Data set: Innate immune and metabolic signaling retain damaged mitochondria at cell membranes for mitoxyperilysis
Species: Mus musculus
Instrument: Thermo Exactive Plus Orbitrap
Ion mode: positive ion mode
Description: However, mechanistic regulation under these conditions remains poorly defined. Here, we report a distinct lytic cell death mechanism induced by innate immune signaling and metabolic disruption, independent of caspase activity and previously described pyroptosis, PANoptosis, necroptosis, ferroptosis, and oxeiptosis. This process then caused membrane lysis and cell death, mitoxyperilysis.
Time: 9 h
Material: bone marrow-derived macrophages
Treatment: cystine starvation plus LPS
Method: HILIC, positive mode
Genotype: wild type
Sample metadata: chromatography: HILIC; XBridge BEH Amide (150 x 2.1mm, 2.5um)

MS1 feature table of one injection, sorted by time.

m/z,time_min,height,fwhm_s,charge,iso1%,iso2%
103.9555,5.26,1.7e6,9,-,-,-
113.0596,5.26,1.7e6,9,-,-,-
153.1272,5.26,1.5e6,9,-,-,-
157.1221,5.26,1.4e6,9,-,-,-
211.1325,5.26,1.4e6,7,-,-,-
153.0908,5.26,1.4e6,9,-,-,-
135.1167,5.26,1.3e6,9,-,-,-
177.1271,5.26,1.2e6,9,-,-,-
169.0857,5.26,1.2e6,9,-,-,-
140.1068,5.26,1.2e6,7,-,-,-
113.0960,5.26,1.1e6,7,-,-,-
213.1482,5.26,1.1e6,9,-,-,-
131.0701,5.26,1.1e6,9,-,-,-
237.1482,5.26,1.0e6,9,-,-,-
151.1116,5.26,1.0e6,9,-,-,-
197.1534,5.26,8.8e5,9,-,-,-
133.1010,5.26,8.4e5,11,-,-,-
183.1014,5.26,8.3e5,16,-,-,-
112.0757,5.26,8.0e5,9,-,-,-
163.1115,5.26,7.5e5,9,-,-,-
183.1378,5.26,6.8e5,9,-,-,-
151.0752,5.26,6.6e5,11,-,-,-
149.0231,5.26,5.4e5,23,-,-,-
211.1437,5.26,4.4e5,14,-,-,-
170.1286,5.29,2.5e6,11,-,-,-
279.1217,5.29,2.4e6,9,-,-,-
96.0806,5.29,2.2e6,7,-,-,-
258.1692,5.29,2.2e6,7,-,-,-
389.2543,5.29,2.1e6,14,-,-,-
724.9634,5.29,2.0e6,7,-,-,-
583.3753,5.29,1.8e6,9,-,-,-
138.0912,5.29,1.7e6,7,-,-,-
100.0756,5.29,1.6e6,9,-,-,-
139.0752,5.29,1.5e6,7,-,-,-
578.7062,5.29,1.4e6,7,-,-,-
126.0912,5.29,1.1e6,7,-,-,-
70.0651,5.29,1.0e6,16,-,-,-
475.2803,5.29,1.0e6,7,-,-,-
197.1170,5.29,9.0e5,9,-,-,-
197.1645,5.29,8.7e5,16,-,-,-
159.1166,5.29,8.7e5,7,-,-,-
85.0646,5.29,8.5e5,11,-,-,-
144.1017,5.29,8.3e5,11,-,-,-
127.0741,5.29,7.6e5,13,-,-,-
89.0708,5.29,7.5e5,20,-,-,-
284.2052,5.29,6.4e5,9,-,-,-
216.1228,5.29,6.0e5,13,-,-,-
166.0860,5.33,2.6e6,7,-,-,-
116.0817,5.33,2.4e6,16,-,-,-
130.0861,5.33,1.3e6,23,-,-,-
309.1257,5.37,1.8e6,19,-,-,-
885.5447,5.37,1.4e6,12,1,50,-
146.0598,5.37,1.1e6,9,-,-,-
265.1288,5.37,8.4e5,9,-,-,-
142.0861,5.37,5.3e5,14,-,-,-
653.5488,5.37,4.6e5,12,-,-,-
170.1537,5.37,2.0e5,14,-,-,-
107.0854,5.41,2.6e6,12,-,-,-
111.0439,5.41,2.5e6,12,-,-,-
599.5020,5.41,2.3e6,14,1,37,-
180.1591,5.41,1.8e6,33,-,-,-
629.5481,5.41,1.6e6,14,1,53,-
376.1888,5.41,1.0e6,9,-,-,-
85.0283,5.41,9.7e5,12,-,-,-
321.1297,5.41,8.6e5,9,-,-,-
332.3300,5.41,6.8e5,23,1,28,-
613.5167,5.41,3.7e5,14,-,-,-
623.5010,5.41,3.6e5,12,-,-,-
882.5647,5.41,3.3e5,12,-,-,-
360.3611,5.41,2.4e5,21,-,-,-
69.0335,5.44,2.6e6,12,-,-,-
172.1329,5.44,1.5e6,12,-,-,-
173.0782,5.44,9.1e5,7,-,-,-
601.5181,5.44,9.1e5,16,1,41,-
408.2116,5.44,8.5e5,12,-,-,-
876.5557,5.44,7.0e5,16,1,54,-
91.0540,5.44,6.5e5,20,-,-,-
173.0958,5.44,6.4e5,9,-,-,-
295.1166,5.44,6.3e5,14,-,-,-
132.0806,5.44,5.8e5,12,-,-,-
203.1063,5.44,4.5e5,12,-,-,-
336.0520,5.44,4.1e5,21,-,-,-
103.0387,5.44,3.9e5,9,-,-,-
136.0616,5.44,3.8e5,24,-,-,-
863.5604,5.44,3.7e5,14,1,45,-
90.0629,5.44,3.3e5,24,-,-,-
249.1113,5.44,2.8e5,9,-,-,-
198.1598,5.44,2.8e5,14,-,-,-
592.7131,5.44,2.7e5,17,3,102,-
122.0811,5.44,2.3e5,16,-,-,-
342.0431,5.44,2.3e5,21,-,-,-
397.3046,5.44,2.2e5,19,-,-,-
155.1540,5.44,2.0e5,17,-,-,-
421.1956,5.48,2.4e6,9,-,-,-
603.5334,5.48,2.2e6,17,1,44,-
476.3054,5.48,1.4e6,9,-,-,-
157.0969,5.48,8.3e5,12,-,-,-
194.0809,5.48,8.0e5,14,-,-,-
284.3301,5.48,6.1e5,35,1,30,-
340.0462,5.48,5.8e5,28,-,-,-
634.4186,5.48,4.9e5,14,3,93,-
880.5872,5.48,4.6e5,17,1,59,-
460.2680,5.48,4.5e5,19,-,-,-
171.1125,5.48,4.3e5,12,-,-,-
463.7996,5.48,4.3e5,10,2,56,-
859.5286,5.48,3.9e5,14,1,53,-
177.0432,5.48,3.7e5,24,-,-,-
713.0639,5.48,3.2e5,21,-,-,-
165.1369,5.48,2.7e5,24,-,-,-
285.0461,5.48,2.0e5,24,-,-,-
123.0909,5.52,1.0e6,14,-,-,-
86.0963,5.52,6.7e5,12,-,-,-
520.3318,5.52,6.1e5,12,-,-,-
74.0963,5.52,5.5e5,26,-,-,-
89.0344,5.52,5.3e5,19,-,-,-
575.5017,5.52,5.0e5,17,1,37,-
78.0335,5.52,3.9e5,12,-,-,-
577.5175,5.52,3.5e5,19,-,-,-
662.5700,5.52,3.3e5,24,1,44,-
498.3208,5.52,3.1e5,17,3,80,-
72.0807,5.52,2.2e5,21,-,-,-
237.1226,5.52,1.9e5,10,-,-,-
160.0965,5.52,1.9e5,10,-,-,-
199.0008,5.56,2.5e6,38,1,6,38
537.2586,5.56,2.0e6,14,1,27,-
80.0493,5.56,9.5e5,14,-,-,-
79.0413,5.56,8.3e5,12,-,-,-
338.0490,5.56,7.9e5,21,-,-,-
223.0820,5.56,3.6e5,12,-,-,-
119.0603,5.56,3.2e5,12,-,-,-
711.0669,5.56,2.7e5,19,-,-,-
74.0235,5.56,2.5e5,24,-,-,-
715.0611,5.56,2.4e5,19,-,-,-
181.1624,5.56,2.1e5,24,-,-,-
564.3572,5.56,1.9e5,10,-,-,-
540.0280,5.60,8.7e5,14,3,92,-
372.7202,5.60,2.9e5,12,-,-,-
302.1951,5.60,1.9e5,21,-,-,-
157.9744,5.64,1.6e6,35,-,-,-
358.2574,5.64,1.5e6,21,1,19,-
128.0703,5.64,8.2e5,17,-,-,-
159.9698,5.64,6.8e5,33,-,-,-
123.0188,5.64,3.9e5,21,-,-,-
119.0369,5.64,3.3e5,47,-,-,-
179.0402,5.64,3.0e5,26,-,-,-
86.0792,5.64,2.7e5,44,-,-,-
175.9849,5.64,2.0e5,33,-,-,-
145.0969,5.68,5.7e5,24,-,-,-
146.0477,5.68,2.2e5,63,-,-,-
78.0104,5.68,2.0e5,35,-,-,-
99.5120,5.76,2.5e6,21,-,-,-
174.9564,5.76,2.1e6,24,-,-,-
112.0177,5.76,1.6e6,19,-,-,-
133.9299,5.76,1.1e6,24,-,-,-
100.5098,5.76,9.7e5,19,-,-,-
176.9519,5.76,7.8e5,19,-,-,-
176.9535,5.76,5.0e5,24,-,-,-
215.9827,5.76,4.5e5,19,-,-,-
135.9255,5.76,4.0e5,26,-,-,-
135.9270,5.76,3.7e5,19,-,-,-
90.5067,5.76,3.7e5,21,-,-,-
178.9490,5.76,3.2e5,21,-,-,-
113.0165,5.76,2.1e5,30,-,-,-
203.9303,5.76,2.0e5,21,-,-,-
111.5217,5.80,2.9e5,19,-,-,-
116.9717,5.80,2.1e5,24,-,-,-
139.9877,5.84,2.1e6,24,-,-,-
172.9560,5.84,1.3e6,30,-,-,-
141.9831,5.84,1.1e6,17,-,-,-
131.9295,5.84,9.8e5,19,-,-,-
165.0768,5.84,9.5e5,12,-,-,-
165.9907,5.84,4.7e5,21,-,-,-
174.9532,5.84,4.4e5,30,-,-,-
163.9902,5.84,4.2e5,25,-,-,-
113.9635,5.84,4.0e5,28,-,-,-
207.0170,5.84,3.8e5,19,-,-,-
98.9611,5.84,3.4e5,35,-,-,-
115.9639,5.84,3.3e5,26,-,-,-
133.9266,5.84,3.2e5,17,-,-,-
536.1643,5.84,2.0e5,37,-,-,-
167.9861,5.84,1.9e5,33,-,-,-
610.1814,5.88,1.6e6,37,1,51,31
98.5119,5.88,1.2e6,28,-,-,-
110.0199,5.88,1.0e6,28,-,-,-
155.9739,5.88,4.1e5,16,-,-,-
117.0657,5.88,4.1e5,55,-,-,-
103.9554,5.88,4.0e5,37,-,-,-
75.0552,5.88,3.7e5,65,-,-,-
154.9899,5.88,3.6e5,25,-,-,-
197.0004,5.88,3.2e5,37,-,-,-
89.5066,5.88,2.9e5,30,-,-,-
684.1994,5.92,4.6e5,31,1,63,47
663.4512,5.92,4.0e5,42,1,44,-
121.9661,5.92,2.3e5,60,-,-,-
224.0772,5.92,1.9e5,157,-,-,-
99.0915,6.00,1.4e6,93,-,-,-
103.0864,6.00,7.1e5,42,-,-,-
101.1071,6.00,3.9e5,25,-,-,-
142.0973,6.03,1.4e6,166,-,-,-
73.0759,6.03,1.3e6,18,-,-,-
